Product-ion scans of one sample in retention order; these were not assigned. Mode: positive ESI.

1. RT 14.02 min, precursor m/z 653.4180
159.088 100, 153.091 84, 198.126 84, 455.676 81,
607.585 78, 641.596 75, 240.183 72, 320.229 69,
230.163 66, 309.335 62, 534.318 59, 67.051 56,
545.367 56

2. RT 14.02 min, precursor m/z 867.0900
867.090 100, 822.541 8, 448.313 6, 544.310 4,
185.081 3, 470.411 3, 850.839 3, 437.278 3,
720.020 3, 794.675 3, 850.681 3, 297.271 3

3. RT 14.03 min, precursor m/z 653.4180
653.427 100, 121.106 20, 559.455 15, 255.192 10,
301.143 8, 156.054 8, 284.344 7, 363.299 7,
591.555 7, 402.264 7, 398.276 6, 590.346 6,
611.372 6, 64.980 6, 612.485 6, 636.566 6,
636.638 6, 535.973 6

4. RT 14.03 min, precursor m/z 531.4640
380.791 100, 457.725 93, 316.141 87, 133.100 83,
503.291 70, 278.158 63, 121.100 60, 332.242 60,
459.175 60, 488.232 60

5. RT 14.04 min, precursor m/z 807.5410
807.544 100, 311.297 5, 610.393 3, 530.455 3,
377.213 2, 738.575 2, 745.612 2, 496.332 2,
508.317 2, 551.491 2, 630.193 2

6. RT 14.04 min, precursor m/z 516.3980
516.402 100, 323.340 37, 371.175 33, 422.854 26,
433.440 20, 265.161 18, 79.055 14, 357.065 14,
376.890 13, 475.408 13, 388.359 12, 472.263 12,
207.173 11, 250.026 11, 390.252 11, 257.232 11

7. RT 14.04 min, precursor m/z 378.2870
227.178 100, 157.131 75, 279.092 75, 279.082 53,
163.151 51, 318.204 44, 209.106 42, 237.160 40,
205.019 37, 280.099 37, 293.234 37, 319.170 37,
107.070 35, 157.099 33, 124.114 32, 193.119 32,
219.071 32, 265.101 32

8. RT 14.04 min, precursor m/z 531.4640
123.018 100, 495.237 69, 268.166 46, 448.409 32,
514.479 31, 105.003 28, 406.100 27, 491.290 26,
204.157 24, 496.496 24, 315.314 23, 521.468 23

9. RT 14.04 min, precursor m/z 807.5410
807.533 100, 520.445 6, 511.374 4, 772.609 4,
467.424 4, 183.103 3, 447.286 3, 766.542 3

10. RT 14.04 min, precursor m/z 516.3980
133.088 100, 87.053 93, 358.366 86, 362.957 79,
125.054 72, 203.179 72, 292.105 69, 220.133 66,
472.256 62

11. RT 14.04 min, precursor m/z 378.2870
378.284 100, 99.055 41, 261.151 38, 319.156 31,
290.128 27, 225.072 21, 95.091 20, 156.108 20,
319.214 18, 135.111 17

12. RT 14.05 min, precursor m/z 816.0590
816.060 100, 634.442 7, 87.042 1, 101.060 1,
117.098 1, 280.187 1, 356.200 1, 658.501 1,
59.047 1, 133.098 1, 702.807 1, 750.507 1,
99.075 1, 267.183 1, 147.062 1, 664.342 1,
695.479 1, 431.368 1

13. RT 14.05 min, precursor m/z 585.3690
585.378 100, 177.116 12, 89.067 11, 310.968 9,
265.176 9, 135.097 7, 320.182 7, 544.276 6,
569.372 6, 371.227 6, 195.120 6, 545.444 6

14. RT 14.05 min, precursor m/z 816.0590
816.061 100, 672.625 1, 355.076 1, 547.041 1,
694.647 1, 164.910 1, 639.563 1, 707.773 1,
373.037 1, 538.531 1, 612.393 1, 266.991 1,
555.325 1, 287.155 1, 480.787 1, 493.791 1,
511.274 1, 739.567 1

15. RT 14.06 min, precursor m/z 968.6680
968.665 100, 303.304 12, 726.458 10, 960.080 8,
204.151 7, 884.359 7, 794.036 7, 596.545 6,
837.687 5, 923.708 5, 733.027 5, 770.475 5,
923.619 5

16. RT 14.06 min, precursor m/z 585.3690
133.092 100, 568.485 98, 568.383 93, 404.282 81,
135.117 47, 527.278 41, 544.442 41, 219.217 34,
184.172 31, 545.307 31

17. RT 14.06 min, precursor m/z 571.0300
124.089 100, 472.383 93, 258.144 80, 133.083 63,
553.569 61, 371.213 59, 133.088 56, 131.069 46,
354.223 46, 159.012 44, 430.427 44, 527.425 44,
529.362 44

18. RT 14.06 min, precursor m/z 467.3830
189.130 100, 269.166 90, 417.354 86, 458.451 86,
177.227 83, 450.339 83, 220.218 69, 283.191 69,
425.263 69, 440.297 69, 283.169 66, 450.368 66,
240.221 62, 271.147 62

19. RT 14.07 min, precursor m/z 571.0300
161.125 100, 133.084 76, 361.362 65, 371.228 54,
457.305 50, 401.174 44, 177.109 43, 141.085 41,
555.479 37, 531.437 35, 219.079 33, 531.492 33,
553.539 33

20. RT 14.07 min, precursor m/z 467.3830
420.173 100, 427.405 40, 133.087 39, 461.184 30,
450.409 21, 369.254 18, 89.059 16, 427.299 16

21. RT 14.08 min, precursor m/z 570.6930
133.094 100, 371.224 75, 133.084 65, 549.819 60,
464.158 53, 327.206 49, 445.827 44, 415.369 40,
467.189 40, 538.184 40, 177.115 38, 385.763 38,
534.440 36, 221.136 35, 553.543 35, 101.059 33,
178.109 33, 207.061 33

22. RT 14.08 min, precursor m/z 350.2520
136.054 100, 208.123 100, 250.165 96, 237.157 83,
264.010 78, 235.093 57, 335.267 54, 250.176 52,
105.068 46, 293.139 46, 191.108 43, 201.049 43,
348.264 43, 268.143 39

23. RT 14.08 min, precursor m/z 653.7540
133.094 100, 641.435 42, 327.200 38, 107.090 37,
298.182 31, 262.229 30, 331.354 30, 534.398 28,
423.359 27, 505.348 27, 97.064 26, 314.271 24,
321.005 24, 608.372 23, 456.653 22, 592.508 21,
124.087 20, 310.320 20

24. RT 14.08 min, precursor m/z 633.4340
633.439 100, 273.241 37, 291.239 35, 202.173 30,
601.305 30, 622.432 28, 123.002 27, 195.130 27,
308.290 27, 606.357 27, 475.804 26, 233.078 25,
545.373 25, 457.238 24, 519.220 24, 195.147 22,
285.246 22, 400.217 21

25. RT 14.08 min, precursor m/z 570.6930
493.667 100, 133.087 65, 552.534 36, 331.264 26,
284.303 22, 371.218 22, 177.108 21, 560.805 20,
316.289 18, 151.107 17, 229.131 17, 369.351 17,
467.156 17, 525.444 17, 317.214 16, 420.046 16,
302.079 16, 302.193 16

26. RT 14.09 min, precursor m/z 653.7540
636.551 100, 617.398 92, 183.087 60, 172.123 58,
329.173 58, 411.319 54, 308.280 52, 343.015 52,
419.332 50, 531.962 50, 532.438 46, 562.364 46,
315.734 44, 366.971 44, 444.317 44, 198.128 42,
609.378 42, 637.476 42

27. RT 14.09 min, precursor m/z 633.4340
323.847 100, 493.318 97, 350.380 94, 389.309 91,
561.571 88, 590.483 82, 394.318 65, 384.386 62,
466.209 59, 606.333 56, 215.142 53, 283.053 53,
379.281 53, 505.336 53

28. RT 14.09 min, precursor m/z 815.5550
815.561 100, 583.261 8, 198.132 4, 239.175 4,
779.523 4, 175.134 3, 769.504 3, 552.400 3,
769.460 3, 657.445 2, 105.066 2, 355.067 2,
431.493 2, 628.497 2, 725.485 2, 213.105 2,
734.914 2, 759.567 2

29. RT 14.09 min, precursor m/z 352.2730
279.095 100, 137.107 29, 278.148 29, 312.324 25,
294.139 20, 336.249 20, 122.097 17, 196.113 17,
228.182 16, 213.166 14, 229.178 14, 295.227 14,
321.185 14

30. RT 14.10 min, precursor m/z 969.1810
969.171 100, 899.536 9, 886.946 8, 961.586 8,
915.552 7, 867.952 7, 555.144 6, 784.457 6,
484.417 6, 839.600 6, 922.511 6, 233.172 6

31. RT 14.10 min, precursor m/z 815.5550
815.556 100, 415.284 5, 496.360 4, 769.534 3,
774.384 3, 545.379 3, 101.057 2, 603.405 2,
724.516 2, 133.082 2, 233.166 2, 686.412 2

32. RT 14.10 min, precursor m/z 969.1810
969.175 100, 765.825 8, 273.699 8, 456.768 5,
101.057 4, 117.090 4, 604.529 4, 687.256 4,
816.582 4, 950.118 4

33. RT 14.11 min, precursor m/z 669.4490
669.458 100, 240.212 10, 227.816 7, 662.271 5,
633.513 5, 284.271 5, 355.077 5, 620.400 5,
252.227 5, 595.472 4, 634.527 4, 319.057 4,
352.753 3, 372.054 3, 628.469 3, 485.229 3,
569.399 3

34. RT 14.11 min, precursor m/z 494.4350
210.151 100, 128.069 30, 111.047 22, 128.077 16,
182.149 11, 382.270 11, 324.196 10, 453.331 10,
100.074 9, 168.142 9, 455.340 8, 211.165 7,
228.232 6, 450.257 6, 133.085 6, 224.932 6,
82.063 5, 82.072 5

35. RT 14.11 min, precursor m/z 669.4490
633.520 100, 255.167 93, 409.377 58, 633.497 53,
440.355 46, 588.462 40, 568.417 36, 624.383 36,
475.020 32, 606.470 29, 443.344 28, 355.067 26,
424.992 26, 405.373 25, 429.247 25

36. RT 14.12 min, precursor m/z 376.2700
217.011 100, 361.281 93, 358.188 78, 133.066 68,
217.171 66, 215.089 56, 376.268 49, 336.161 46,
223.093 44

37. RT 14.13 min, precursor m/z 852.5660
852.571 100, 117.099 13, 233.180 13, 109.106 10,
454.748 8, 99.082 7, 785.504 6, 331.224 6,
600.052 5, 600.355 5, 748.640 5, 693.458 4,
551.492 4, 371.098 4, 291.223 3, 59.048 3,
390.222 3, 446.112 3

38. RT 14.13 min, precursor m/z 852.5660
373.101 100, 371.101 96, 117.093 86, 697.807 79,
101.060 57, 465.353 55, 448.136 53, 467.404 53,
601.337 51, 447.128 49, 125.058 45, 333.211 45,
373.094 43, 430.082 43, 487.347 41, 701.589 39,
824.527 39, 197.126 37

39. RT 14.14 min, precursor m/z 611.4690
131.065 100, 99.083 90, 286.208 83, 173.074 76,
327.136 76, 604.416 76, 248.089 69, 356.067 69,
357.688 69, 284.216 66, 186.117 62, 231.117 62

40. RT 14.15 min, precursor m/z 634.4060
180.907 100, 561.480 88, 205.095 78, 561.395 78,
606.325 78, 194.122 66, 351.199 62, 489.372 62,
89.056 59, 238.180 59, 259.107 59, 575.612 59,
312.219 56, 508.339 56

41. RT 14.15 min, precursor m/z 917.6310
917.627 100, 523.258 4, 858.207 4, 901.118 4,
873.583 4, 561.472 3, 258.110 3, 325.317 3,
429.279 3, 693.539 3

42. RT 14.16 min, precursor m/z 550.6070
139.086 100, 203.187 97, 515.522 68, 253.168 65,
505.512 65, 257.192 59, 495.286 59, 298.350 54,
427.939 54, 250.252 51

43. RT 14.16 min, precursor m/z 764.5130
764.522 100, 618.490 37, 722.252 14, 725.354 14,
537.332 13, 679.493 13, 569.783 12, 294.199 11,
736.522 11, 290.055 10, 701.534 10, 547.347 10

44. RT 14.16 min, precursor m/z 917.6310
917.644 100, 81.032 30, 834.465 24, 117.068 21,
521.420 20, 750.743 20, 305.037 16, 712.118 16,
855.621 16

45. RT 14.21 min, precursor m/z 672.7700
672.773 100, 322.214 9, 137.050 8, 503.308 7,
506.433 6, 279.082 5, 459.294 5, 214.149 5,
550.284 5, 435.363 4, 432.812 4, 609.381 4

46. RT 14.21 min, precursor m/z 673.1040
673.112 100, 135.051 14, 335.884 13, 469.226 11,
442.171 10, 376.248 9, 470.982 6, 139.110 6,
664.393 5, 213.186 5, 133.092 5, 333.173 5,
440.130 5

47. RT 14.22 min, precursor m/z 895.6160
895.622 100, 280.216 11, 853.478 8, 845.189 7,
477.210 6, 499.374 6, 645.505 5, 851.919 5,
879.635 5, 736.601 5, 485.277 4, 682.773 4,
851.684 4, 313.278 4, 375.225 4, 489.068 4

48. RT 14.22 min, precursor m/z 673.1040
134.091 100, 392.286 57, 326.181 41, 603.551 41,
638.634 41, 541.168 38, 117.091 34, 421.928 34,
609.388 34, 655.552 34, 573.322 33, 590.940 33,
209.152 31, 555.447 31, 637.576 31

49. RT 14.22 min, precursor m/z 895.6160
895.611 100, 74.097 11, 438.248 8, 211.121 8,
811.634 8, 785.203 7, 845.566 6, 851.155 6,
500.182 6, 713.098 5, 460.352 5, 554.607 5,
639.429 5, 417.296 5, 853.057 5, 88.115 4,
206.119 4, 583.397 4

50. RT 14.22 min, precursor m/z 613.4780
133.085 100, 177.115 89, 597.485 81, 572.455 66,
267.201 53, 385.290 53, 89.060 51, 371.221 43,
99.040 40, 301.079 38, 307.142 38, 415.270 38

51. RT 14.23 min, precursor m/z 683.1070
683.117 100, 429.104 17, 637.450 12, 355.059 9,
397.874 8, 93.071 7, 654.466 7, 311.283 6,
74.098 6, 364.229 5, 383.011 5, 446.257 5,
253.285 5, 281.051 5, 429.070 5, 502.463 5,
207.027 5, 207.037 4

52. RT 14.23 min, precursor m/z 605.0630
505.317 100, 263.154 92, 265.257 88, 125.132 84,
234.187 84, 569.509 84, 368.349 80, 389.250 76

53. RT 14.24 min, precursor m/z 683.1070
683.115 100, 429.074 77, 620.558 53, 429.098 51,
218.043 49, 648.409 38, 657.359 35, 670.268 34,
498.404 33, 452.256 32, 583.440 32, 439.323 29,
194.147 28, 638.376 26, 173.127 24, 231.092 24,
598.941 24, 642.400 24

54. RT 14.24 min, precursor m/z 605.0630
605.056 100, 72.991 28, 74.101 24, 163.081 18,
509.251 18, 100.075 16, 158.977 16, 323.174 15,
565.383 14, 250.252 13, 322.274 13, 524.376 13,
137.138 13, 210.153 13

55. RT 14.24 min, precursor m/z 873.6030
873.601 100, 544.217 5, 588.891 3, 855.825 3,
686.319 3, 427.198 2, 780.443 2, 844.572 2,
829.761 2, 845.578 2, 698.097 2, 845.039 2,
581.228 1, 816.044 1

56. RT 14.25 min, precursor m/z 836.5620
836.562 100, 563.078 5, 429.110 5, 779.405 5,
485.774 4, 224.060 3, 401.178 3, 751.465 3,
407.292 3, 779.847 3, 672.746 3, 247.053 2,
325.207 2, 618.089 2, 776.385 2

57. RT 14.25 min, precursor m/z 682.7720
429.100 100, 664.581 76, 429.084 60, 620.547 57,
177.168 45, 377.802 42, 192.107 40, 666.611 40,
370.046 39, 207.034 37, 680.428 37, 621.524 36,
485.215 34, 283.258 31, 307.221 31, 578.367 31,
607.854 31, 444.995 29

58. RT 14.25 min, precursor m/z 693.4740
693.482 100, 479.306 15, 598.478 6, 255.173 5,
522.438 4, 651.478 4, 397.105 4, 631.527 4,
641.417 4, 313.200 4, 365.172 4, 413.968 4,
494.393 4, 658.562 4, 439.419 3, 163.146 3,
270.126 3, 424.201 3

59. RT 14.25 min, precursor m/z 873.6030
873.601 100, 833.974 3, 251.196 2, 793.024 2,
527.338 2, 518.336 2, 845.626 2, 446.273 2,
844.565 2, 311.230 1, 537.321 1, 360.738 1,
714.850 1, 800.382 1

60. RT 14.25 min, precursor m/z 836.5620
836.563 100, 755.972 11, 812.570 7, 695.496 5,
296.129 4, 416.046 4, 91.063 4, 505.095 3,
482.284 3, 616.990 3, 745.560 3, 600.462 3,
409.271 3, 563.050 3, 756.421 3

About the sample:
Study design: Root exudates of about 19 cover crop species were profiled by untapped LC-MS/MS in data-dependent acquisition mode. Each species has about three replicates, alongside pooled QC and blank samples. The design supports comparing exudate profiles between species.
Preparation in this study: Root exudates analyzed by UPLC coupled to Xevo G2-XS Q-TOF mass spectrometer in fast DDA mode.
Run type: pooled QC
Study: CoverCrop RootExudates LCMS/MS DDA
